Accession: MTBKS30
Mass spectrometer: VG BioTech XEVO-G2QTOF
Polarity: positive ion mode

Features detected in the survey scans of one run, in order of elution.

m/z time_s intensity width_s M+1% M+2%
285.107 414 3.9e2 3 - -
1003.500 415 9.7e2 1 - -
986.007 415 8.3e2 1 74 -
284.105 415 7.5e2 2 - -
107.085 415 6.8e2 3 - -
151.075 415 6.5e2 2 - -
1245.110 415 5.9e2 1 70 27
939.506 415 5.8e2 2 - -
516.728 415 5.2e2 3 - -
509.257 415 4.6e2 1 - -
996.537 415 4.5e2 1 - -
990.551 415 7.4e2 2 - -
518.312 415 7.0e2 3 - -
749.374 415 7.0e2 3 - -
985.011 415 6.4e2 2 - -
1498.754 415 4.0e2 1 - -
655.357 415 3.6e2 2 - -
1460.751 415 3.6e2 1 - -
760.362 415 7.4e2 3 38 -
498.219 415 5.6e2 1 - -
506.241 415 9.8e2 2 - -
247.149 415 8.1e2 4 - -
1018.571 415 6.5e2 1 - -
741.893 415 5.1e2 3 41 -
1019.615 415 4.9e2 1 - -
1461.802 415 4.4e2 1 - -
994.525 415 4.0e2 1 - -
526.228 415 1.1e3 5 - -
516.221 415 7.6e2 1 - -
1476.817 415 4.7e2 2 - -
984.518 415 4.2e2 3 - -
247.145 415 7.4e2 1 - -
530.307 415 7.2e2 1 - -
571.342 415 3.6e2 1 48 -
757.368 415 9.0e2 2 - -
506.724 415 4.8e2 1 - -
992.509 415 4.3e2 1 - -
977.542 415 9.4e2 3 - -
1003.489 415 7.9e2 1 - -
1014.482 415 5.8e2 3 - -
